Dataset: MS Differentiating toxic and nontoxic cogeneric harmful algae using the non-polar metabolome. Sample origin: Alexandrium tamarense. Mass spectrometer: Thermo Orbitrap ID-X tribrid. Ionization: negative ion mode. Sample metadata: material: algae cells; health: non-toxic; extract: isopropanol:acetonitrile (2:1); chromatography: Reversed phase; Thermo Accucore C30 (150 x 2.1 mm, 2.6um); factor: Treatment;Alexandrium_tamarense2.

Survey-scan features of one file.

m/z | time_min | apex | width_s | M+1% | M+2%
529.366 | 2.57 | 2.7e5 | 4 | 39 | -
707.474 | 2.57 | 1.6e5 | 6 | - | -
521.459 | 2.57 | 1.4e5 | 7 | - | -
742.466 | 2.57 | 1.4e5 | 6 | - | -
327.254 | 2.57 | 1.2e5 | 3 | - | -
684.477 | 2.57 | 1.2e5 | 13 | - | -
799.456 | 2.57 | 1.2e5 | 8 | - | -
577.483 | 2.57 | 1.1e5 | 9 | - | -
566.450 | 2.57 | 1.1e5 | 4 | - | -
774.444 | 2.57 | 1.1e5 | 9 | - | -
876.585 | 2.58 | 3.2e5 | 8 | 56 | -
669.437 | 2.58 | 2.9e5 | 4 | 39 | -
963.488 | 2.58 | 2.8e5 | 4 | 81 | 42
927.512 | 2.58 | 2.1e5 | 2 | - | -
629.380 | 2.58 | 2.0e5 | 8 | - | -
613.385 | 2.58 | 2.0e5 | 5 | - | -
641.381 | 2.58 | 1.9e5 | 10 | - | -
484.365 | 2.58 | 1.6e5 | 2 | - | -
639.447 | 2.58 | 1.2e5 | 8 | - | -
755.451 | 2.58 | 1.1e5 | 2 | - | -
621.318 | 2.58 | 1.1e5 | 3 | - | -
767.450 | 2.59 | 3.4e5 | 5 | 49 | -
1902.037 | 2.59 | 1.8e5 | 2 | 126 | 99
792.473 | 2.59 | 1.5e5 | 4 | - | -
882.559 | 2.59 | 1.5e5 | 4 | - | -
479.375 | 2.59 | 1.5e5 | 6 | - | -
795.436 | 2.59 | 1.4e5 | 7 | - | -
615.365 | 2.59 | 1.3e5 | 4 | - | -
891.467 | 2.59 | 1.1e5 | 9 | - | -
869.575 | 2.60 | 4.0e5 | 5 | 58 | 19
1033.574 | 2.60 | 2.1e5 | 7 | 43 | -
868.507 | 2.60 | 1.9e5 | 3 | 52 | -
1087.495 | 2.60 | 1.2e5 | 3 | - | -
451.039 | 2.60 | 1.1e5 | 7 | - | -
775.455 | 2.60 | 1.1e5 | 6 | - | -
894.541 | 2.61 | 3.4e5 | 5 | - | -
341.306 | 2.61 | 3.0e5 | 4 | - | -
590.427 | 2.61 | 2.2e5 | 3 | - | -
693.437 | 2.61 | 2.1e5 | 8 | - | -
678.495 | 2.61 | 1.9e5 | 6 | - | -
1365.976 | 2.61 | 1.6e5 | 40 | - | -
569.478 | 2.61 | 1.4e5 | 14 | - | -
765.481 | 2.61 | 1.1e5 | 2 | - | -
397.332 | 2.62 | 6.1e5 | 3 | 24 | -
537.454 | 2.62 | 5.0e5 | 4 | 31 | -
437.364 | 2.62 | 3.6e5 | 9 | 22 | -
475.328 | 2.62 | 2.9e5 | 4 | 31 | -
459.363 | 2.62 | 2.8e5 | 3 | - | -
595.494 | 2.62 | 2.4e5 | 9 | - | -
170.833 | 2.62 | 1.9e5 | 3 | - | -
477.344 | 2.62 | 1.9e5 | 3 | - | -
425.400 | 2.62 | 1.9e5 | 4 | - | -
168.836 | 2.62 | 1.7e5 | 5 | - | -
507.443 | 2.62 | 1.5e5 | 4 | - | -
509.386 | 2.62 | 1.5e5 | 3 | - | -
505.427 | 2.62 | 1.5e5 | 3 | - | -
679.498 | 2.62 | 1.4e5 | 4 | - | -
653.380 | 2.62 | 1.4e5 | 7 | - | -
547.377 | 2.62 | 1.4e5 | 6 | - | -
655.396 | 2.62 | 1.3e5 | 3 | - | -
381.337 | 2.62 | 1.3e5 | 3 | - | -
767.511 | 2.62 | 1.2e5 | 4 | - | -
675.424 | 2.62 | 1.2e5 | 7 | - | -
799.477 | 2.62 | 1.1e5 | 3 | - | -
375.315 | 2.63 | 5.9e5 | 3 | - | -
688.451 | 2.63 | 4.8e5 | 3 | - | -
1009.209 | 2.63 | 3.5e5 | 2 | - | -
909.481 | 2.63 | 3.3e5 | 3 | - | -
655.425 | 2.63 | 2.9e5 | 2 | - | -
594.395 | 2.63 | 2.6e5 | 2 | - | -
231.932 | 2.63 | 2.6e5 | 5 | - | -
705.458 | 2.63 | 2.4e5 | 12 | 60 | -
883.591 | 2.63 | 2.4e5 | 5 | 76 | -
685.407 | 2.63 | 2.2e5 | 4 | 48 | -
682.490 | 2.63 | 1.9e5 | 4 | - | -
761.390 | 2.63 | 1.7e5 | 2 | - | -
723.484 | 2.63 | 1.6e5 | 4 | - | -
807.451 | 2.63 | 1.5e5 | 6 | 62 | -
843.489 | 2.63 | 1.5e5 | 7 | - | -
718.467 | 2.63 | 1.4e5 | 3 | - | -
828.548 | 2.63 | 1.3e5 | 6 | - | -
724.487 | 2.63 | 1.3e5 | 3 | - | -
1162.920 | 2.63 | 1.2e5 | 7 | - | -
723.469 | 2.63 | 1.1e5 | 7 | - | -
493.427 | 2.64 | 5.6e5 | 8 | 35 | -
356.158 | 2.64 | 2.8e5 | 3 | - | -
761.488 | 2.64 | 2.0e5 | 3 | - | -
707.420 | 2.64 | 2.0e5 | 3 | - | -
658.472 | 2.64 | 2.0e5 | 3 | - | -
1112.923 | 2.64 | 1.9e5 | 6 | - | -
885.516 | 2.64 | 1.7e5 | 4 | - | -
654.495 | 2.64 | 1.6e5 | 4 | - | -
505.337 | 2.64 | 1.3e5 | 3 | - | -
1801.058 | 2.64 | 1.2e5 | 4 | 144 | -
745.413 | 2.64 | 1.2e5 | 4 | - | -
1014.535 | 2.65 | 5.1e5 | 3 | 57 | -
992.522 | 2.65 | 5.0e5 | 3 | 60 | -
930.531 | 2.65 | 4.6e5 | 4 | 32 | -
881.509 | 2.65 | 3.7e5 | 7 | 68 | -
869.452 | 2.65 | 3.2e5 | 4 | - | -
797.444 | 2.65 | 3.2e5 | 8 | - | -
688.482 | 2.65 | 2.4e5 | 4 | 51 | -
897.504 | 2.65 | 2.3e5 | 11 | - | -
526.457 | 2.65 | 1.8e5 | 8 | - | -
353.163 | 2.65 | 1.5e5 | 3 | - | -
801.425 | 2.65 | 1.5e5 | 4 | - | -
731.497 | 2.65 | 1.4e5 | 5 | - | -
751.477 | 2.65 | 1.1e5 | 3 | - | -
755.474 | 2.66 | 5.7e5 | 6 | 50 | -
761.467 | 2.66 | 5.2e5 | 5 | 59 | -
772.477 | 2.66 | 2.6e5 | 4 | - | -
656.456 | 2.66 | 2.5e5 | 3 | - | -
998.540 | 2.66 | 2.1e5 | 7 | - | -
738.516 | 2.66 | 2.0e5 | 3 | - | -
788.485 | 2.66 | 1.5e5 | 3 | - | -
937.609 | 2.66 | 1.4e5 | 8 | - | -
694.490 | 2.66 | 1.4e5 | 7 | - | -
799.441 | 2.66 | 1.4e5 | 7 | - | -
713.402 | 2.66 | 1.2e5 | 11 | - | -
635.452 | 2.66 | 1.2e5 | 4 | - | -
724.419 | 2.66 | 1.0e5 | 3 | - | -
902.549 | 2.67 | 6.1e5 | 3 | 47 | -
173.435 | 2.67 | 3.6e5 | 6 | - | -
783.436 | 2.67 | 3.0e5 | 3 | 49 | -
1185.768 | 2.67 | 2.9e5 | 3 | - | -
255.233 | 2.68 | 4.7e5 | 5 | - | -
939.634 | 2.68 | 2.2e5 | 3 | - | -
930.515 | 2.68 | 2.1e5 | 4 | - | -
688.457 | 2.68 | 1.8e5 | 4 | - | -
667.479 | 2.68 | 1.3e5 | 10 | - | -
984.260 | 2.68 | 1.2e5 | 3 | - | -
597.391 | 2.68 | 4.2e5 | 5 | 51 | -
748.429 | 2.68 | 3.4e5 | 4 | 43 | -
927.634 | 2.68 | 3.4e5 | 4 | 70 | 38
798.447 | 2.68 | 1.8e5 | 10 | - | -
966.917 | 2.68 | 1.5e5 | 4 | - | -
672.487 | 2.68 | 1.3e5 | 4 | - | -
854.528 | 2.68 | 1.2e5 | 3 | 56 | -
785.461 | 2.68 | 1.2e5 | 11 | - | -
465.305 | 2.69 | 6.2e5 | 5 | 25 | -
281.249 | 2.69 | 2.9e5 | 3 | - | -
891.657 | 2.69 | 2.6e5 | 3 | - | -
883.468 | 2.69 | 2.4e5 | 4 | 76 | -
892.661 | 2.69 | 2.4e5 | 3 | - | -
511.311 | 2.69 | 2.1e5 | 3 | - | -
695.453 | 2.69 | 2.0e5 | 10 | 64 | -
1017.471 | 2.69 | 2.0e5 | 4 | 83 | -
953.650 | 2.69 | 1.3e5 | 2 | - | -
762.408 | 2.69 | 1.3e5 | 6 | - | -
655.443 | 2.69 | 1.2e5 | 6 | - | -
904.556 | 2.69 | 1.1e5 | 2 | - | -
479.339 | 2.70 | 4.1e5 | 4 | - | -
838.605 | 2.70 | 2.4e5 | 3 | - | -
782.488 | 2.70 | 2.1e5 | 4 | - | -
775.456 | 2.70 | 2.1e5 | 9 | 50 | -
948.585 | 2.70 | 1.7e5 | 5 | - | -
508.233 | 2.70 | 1.5e5 | 4 | - | -
726.443 | 2.70 | 1.3e5 | 2 | - | -
662.464 | 2.70 | 1.3e5 | 6 | - | -
763.412 | 2.70 | 1.2e5 | 6 | - | -
661.432 | 2.70 | 1.1e5 | 12 | - | -
681.478 | 2.70 | 1.1e5 | 8 | - | -
1303.670 | 2.71 | 3.0e5 | 4 | 69 | 34
736.405 | 2.71 | 1.0e5 | 2 | - | -
1022.658 | 2.72 | 6.2e5 | 3 | 67 | 32
774.516 | 2.72 | 4.5e5 | 3 | 49 | -
853.478 | 2.72 | 4.0e5 | 4 | 66 | -
527.396 | 2.72 | 2.3e5 | 3 | - | -
1165.618 | 2.72 | 2.3e5 | 4 | 69 | -
774.574 | 2.72 | 2.2e5 | 3 | - | -
903.536 | 2.72 | 1.6e5 | 7 | - | -
431.299 | 2.72 | 1.5e5 | 4 | - | -
687.506 | 2.72 | 1.4e5 | 6 | - | -
681.531 | 2.72 | 1.1e5 | 9 | - | -
549.454 | 2.72 | 1.1e5 | 9 | - | -
933.546 | 2.72 | 1.1e5 | 9 | - | -
637.468 | 2.73 | 5.7e5 | 3 | 51 | -
670.472 | 2.73 | 5.6e5 | 3 | 42 | -
867.559 | 2.73 | 5.3e5 | 3 | 56 | -
732.434 | 2.73 | 5.2e5 | 3 | 54 | -
159.975 | 2.73 | 5.1e5 | 4 | - | -
719.453 | 2.73 | 4.6e5 | 10 | 43 | -
341.269 | 2.73 | 4.3e5 | 3 | - | -
913.601 | 2.73 | 3.9e5 | 8 | 52 | -
525.454 | 2.73 | 3.9e5 | 5 | - | -
437.400 | 2.73 | 3.5e5 | 5 | 40 | -
936.606 | 2.73 | 2.6e5 | 6 | - | -
820.475 | 2.73 | 2.6e5 | 6 | - | -
887.541 | 2.73 | 2.6e5 | 4 | 74 | -
609.510 | 2.73 | 2.5e5 | 5 | - | -
717.435 | 2.73 | 2.5e5 | 9 | - | -
769.466 | 2.73 | 2.4e5 | 4 | 42 | -
675.424 | 2.73 | 2.1e5 | 7 | - | -
156.981 | 2.73 | 2.1e5 | 6 | - | -
577.483 | 2.73 | 2.0e5 | 5 | - | -
879.559 | 2.73 | 1.9e5 | 8 | - | -
742.467 | 2.73 | 1.9e5 | 2 | - | -
576.430 | 2.73 | 1.7e5 | 3 | - | -
497.458 | 2.73 | 1.7e5 | 3 | - | -
635.525 | 2.73 | 1.4e5 | 10 | - | -
